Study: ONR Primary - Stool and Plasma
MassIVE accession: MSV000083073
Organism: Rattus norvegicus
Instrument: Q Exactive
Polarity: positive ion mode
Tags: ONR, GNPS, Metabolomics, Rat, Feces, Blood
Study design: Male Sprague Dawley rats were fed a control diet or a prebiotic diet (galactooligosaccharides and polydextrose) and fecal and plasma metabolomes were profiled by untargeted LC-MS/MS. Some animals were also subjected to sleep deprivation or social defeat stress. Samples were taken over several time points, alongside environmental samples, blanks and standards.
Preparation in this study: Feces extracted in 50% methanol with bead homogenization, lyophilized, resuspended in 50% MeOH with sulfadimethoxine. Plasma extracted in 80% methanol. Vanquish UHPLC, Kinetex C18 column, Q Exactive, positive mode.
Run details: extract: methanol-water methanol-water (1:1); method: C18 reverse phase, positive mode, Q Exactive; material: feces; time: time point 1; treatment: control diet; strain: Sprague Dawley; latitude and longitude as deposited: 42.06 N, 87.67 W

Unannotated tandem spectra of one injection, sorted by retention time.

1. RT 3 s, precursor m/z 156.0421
mz: [156.0422, 113.9640, 72.9379, 131.9744, 90.9483, 74.0971, 130.0631, 132.9752, 108.9590, 115.9647]
intensity: [100, 70, 49, 46, 17, 17, 11, 6, 6, 5]

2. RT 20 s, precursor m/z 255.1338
mz: [84.0813, 255.1326, 126.0551, 130.0863, 122.0715, 70.0658, 110.0716, 101.0601, 139.0504, 210.1076]
intensity: [100, 82, 39, 28, 17, 16, 14, 9, 9, 8]

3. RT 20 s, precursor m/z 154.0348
mz: [131.0190, 154.0350, 149.0295, 110.0352, 100.0247, 113.0085, 132.0198, 118.0351, 136.0511, 128.0456]
intensity: [100, 41, 28, 15, 14, 8, 8, 7, 4, 4]

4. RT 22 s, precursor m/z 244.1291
mz: [244.1278, 100.0761, 146.0924, 114.0916, 84.0813, 101.0601, 226.1175, 70.0658, 198.1254, 152.0706]
intensity: [100, 45, 38, 36, 30, 22, 18, 16, 13, 11]

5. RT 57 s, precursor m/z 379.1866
mz: [379.1868, 84.0814, 70.0657, 279.1325, 130.0860]
intensity: [100, 26, 18, 12, 10]

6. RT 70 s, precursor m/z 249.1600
mz: [249.1596, 84.0814, 149.0706, 150.0547, 231.1129, 55.0551, 101.0604, 148.0758, 232.1367, 56.0504]
intensity: [100, 21, 17, 17, 16, 13, 11, 9, 8, 8]

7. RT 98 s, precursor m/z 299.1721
mz: [299.1717, 84.0815, 70.0660, 199.0872, 101.0600, 73.0395]
intensity: [100, 12, 8, 6, 4, 4]

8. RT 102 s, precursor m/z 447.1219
mz: [149.0186, 235.0555, 447.1241, 343.1548, 72.0815, 387.8254, 128.9357]
intensity: [100, 46, 12, 5, 5, 5, 5]

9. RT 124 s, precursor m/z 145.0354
mz: [122.0194, 84.9603, 97.0081, 118.0654, 145.0354, 121.9664]
intensity: [100, 13, 10, 5, 5, 5]

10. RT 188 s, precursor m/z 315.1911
mz: [140.0706, 84.0813, 271.1649, 156.1020, 70.0658, 112.0758, 297.1123, 86.0970, 212.0733, 123.0440]
intensity: [100, 67, 60, 47, 36, 35, 27, 26, 23, 21]

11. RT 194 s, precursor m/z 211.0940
mz: [211.0937, 187.0515, 81.0342, 83.0498, 178.0466, 167.0703, 148.1121, 110.0604, 84.0814, 82.0658]
intensity: [100, 14, 14, 13, 13, 12, 12, 12, 11, 10]

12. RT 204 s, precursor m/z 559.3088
mz: [559.3084, 70.0657, 84.0812, 86.0969, 116.0709, 110.0720, 287.9609, 339.0563, 336.3420, 72.0815]
intensity: [100, 24, 18, 13, 11, 9, 8, 7, 7, 7]

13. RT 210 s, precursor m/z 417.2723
mz: [417.2758, 70.0659, 86.0970, 84.0812, 72.0814, 260.2004, 213.0773, 258.8735, 337.6751, 130.0860]
intensity: [100, 11, 10, 9, 9, 6, 5, 5, 5, 5]

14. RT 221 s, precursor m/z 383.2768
mz: [383.2767, 70.0658, 86.0969, 301.1537, 84.0812, 72.0816, 336.8519, 81.0712, 281.2074, 147.9249]
intensity: [100, 4, 4, 3, 3, 2, 2, 2, 2, 2]

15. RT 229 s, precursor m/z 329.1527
mz: [311.1026, 293.0908, 265.0959, 251.0821, 329.1522, 283.1075, 104.0532, 235.1448, 275.0798, 312.1047]
intensity: [100, 70, 28, 23, 19, 18, 11, 10, 9, 9]

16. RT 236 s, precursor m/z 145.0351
mz: [122.0194, 84.9602, 97.0081, 121.9664, 145.0358, 117.0339, 89.0389, 102.9705]
intensity: [100, 10, 8, 7, 4, 4, 3, 3]

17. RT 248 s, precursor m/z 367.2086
mz: [367.2089, 208.0958, 86.0970, 69.0703, 84.0813, 102.0899, 61.9918]
intensity: [100, 10, 8, 7, 7, 6, 5]

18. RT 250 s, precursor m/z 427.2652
mz: [427.2665, 351.0855, 409.2712, 84.0816, 145.1010, 402.0569, 269.8248, 55.9122]
intensity: [100, 9, 9, 9, 8, 7, 7, 5]

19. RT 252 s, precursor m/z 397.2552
mz: [397.2569, 379.2966, 72.0815, 70.0658, 272.1286, 137.0712, 95.0860, 294.1634, 81.0703, 84.0816]
intensity: [100, 10, 6, 6, 5, 5, 4, 4, 4, 4]

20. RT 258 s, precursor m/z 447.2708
mz: [447.2706, 272.2409, 109.1019, 150.0092, 95.0858, 84.0812, 250.3172, 107.8839, 92.8572, 84.9398]
intensity: [100, 5, 4, 4, 4, 4, 4, 4, 3, 3]

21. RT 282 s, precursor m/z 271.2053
mz: [271.2092, 253.1948, 147.1170, 213.1640, 95.0861, 145.1013, 93.0702, 159.1164, 107.0859, 177.1278]
intensity: [100, 35, 18, 17, 14, 12, 12, 12, 10, 10]

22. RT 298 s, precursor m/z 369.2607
mz: [369.2620, 72.0815, 351.3382, 334.3117, 159.1173, 131.0850, 134.1711, 147.1162, 99.0810, 210.1501]
intensity: [100, 12, 11, 11, 8, 7, 6, 6, 6, 6]

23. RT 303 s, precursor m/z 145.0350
mz: [122.0194, 84.9602, 121.9663, 97.0081, 102.9706, 145.0351, 128.0498]
intensity: [100, 18, 12, 9, 5, 4, 3]

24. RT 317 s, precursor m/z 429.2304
mz: [429.2270, 75.0268, 411.2906, 95.0858, 119.0861, 135.1170, 239.8530, 91.8974, 199.1481, 161.1321]
intensity: [100, 25, 25, 19, 17, 16, 15, 15, 14, 13]

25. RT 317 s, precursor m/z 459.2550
mz: [459.2566, 95.0858, 119.0855, 159.1167, 441.3378, 209.7707, 432.9981, 121.1008, 93.0703, 97.0652]
intensity: [100, 12, 9, 9, 7, 7, 7, 7, 7, 7]

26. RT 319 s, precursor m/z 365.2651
mz: [365.2673, 72.0815, 296.3520, 130.1632]
intensity: [100, 7, 5, 5]

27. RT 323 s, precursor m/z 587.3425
mz: [333.1810, 287.1739, 334.1823, 86.0969, 571.7728, 315.1742, 97.8983, 333.2163]
intensity: [100, 13, 12, 7, 6, 6, 5, 4]

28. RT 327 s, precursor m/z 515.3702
mz: [363.2518, 108.9912, 497.5768, 110.9139, 74.8778]
intensity: [100, 59, 56, 47, 44]

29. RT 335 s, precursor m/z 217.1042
mz: [217.1046, 157.0263, 107.0856, 194.9182, 119.8664, 164.8381]
intensity: [100, 15, 12, 6, 6, 6]

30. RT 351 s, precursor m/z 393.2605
mz: [393.2611, 284.0472, 163.9683, 211.2550, 109.9635, 50.0107]
intensity: [100, 6, 6, 5, 5, 5]
